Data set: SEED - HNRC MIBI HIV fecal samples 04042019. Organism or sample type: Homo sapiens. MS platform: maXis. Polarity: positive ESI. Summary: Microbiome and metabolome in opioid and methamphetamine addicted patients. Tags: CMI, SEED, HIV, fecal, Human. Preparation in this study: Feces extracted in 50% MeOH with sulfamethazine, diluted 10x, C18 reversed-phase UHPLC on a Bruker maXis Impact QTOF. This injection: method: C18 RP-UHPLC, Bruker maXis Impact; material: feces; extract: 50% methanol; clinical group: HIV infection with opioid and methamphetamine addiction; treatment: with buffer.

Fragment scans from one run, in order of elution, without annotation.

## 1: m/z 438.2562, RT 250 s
73.030|0.39 89.061|1.00 102.069|0.70 124.083|0.47
133.089|1.00 177.114|0.91 221.143|0.50 233.070|0.99
305.162|0.49

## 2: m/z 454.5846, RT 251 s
89.060|0.71 117.094|0.14 133.086|0.97 144.075|0.37
147.043|0.15 166.089|0.19 177.114|1.00 196.091|0.17
233.070|0.24 265.167|0.15 452.911|0.66

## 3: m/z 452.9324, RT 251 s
89.060|0.68 133.087|1.00 144.079|0.51 152.059|0.26
156.078|0.19 166.092|0.41 174.073|0.17 177.114|0.58
196.088|0.27 210.117|0.22 221.139|0.15 233.072|0.22
284.143|0.15

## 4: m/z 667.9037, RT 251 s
89.060|0.53 102.068|0.07 110.073|0.06 120.081|0.09
133.087|1.00 135.106|0.07 144.078|0.31 155.099|0.06
159.097|0.05 166.090|0.26 177.112|0.21 178.114|0.07
188.106|0.21 210.121|0.08 221.139|0.13 265.165|0.05
622.035|0.14

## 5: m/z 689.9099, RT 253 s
89.059|0.55 120.082|0.14 131.072|0.17 133.085|1.00
144.078|0.42 155.098|0.15 166.090|0.20 177.112|0.63
188.101|0.18 203.098|0.12 210.117|0.22 221.137|0.16
229.150|0.12 265.162|0.14 353.213|0.11

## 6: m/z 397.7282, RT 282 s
93.069|0.98 109.101|1.00

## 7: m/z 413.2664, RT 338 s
411.253|0.18 413.266|1.00

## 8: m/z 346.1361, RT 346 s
136.921|1.00 138.918|0.05 154.932|0.32 156.928|0.04
172.942|0.11 225.153|0.03 243.163|0.04 305.108|0.11
323.122|0.05 342.135|0.02

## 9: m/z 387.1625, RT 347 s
136.921|1.00 138.916|0.08 154.932|0.29 172.943|0.11
190.952|0.03 192.879|0.03 210.891|0.02 225.148|0.02
243.163|0.02 272.833|0.02 290.851|0.03 305.109|0.27
306.108|0.04 323.120|0.13 324.121|0.03 341.130|0.11

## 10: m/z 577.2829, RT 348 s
142.938|0.18 311.126|1.00 312.130|0.17 313.126|0.05
329.141|0.02

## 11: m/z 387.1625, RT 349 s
136.921|1.00 138.917|0.07 154.932|0.38 156.926|0.03
172.941|0.08 190.954|0.03 192.878|0.04 210.886|0.02
225.151|0.04 243.164|0.04 272.837|0.04 290.841|0.03
305.109|0.24 306.112|0.05 323.119|0.17 341.130|0.13

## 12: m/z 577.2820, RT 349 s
142.938|0.25 311.126|1.00 312.130|0.16 313.122|0.06
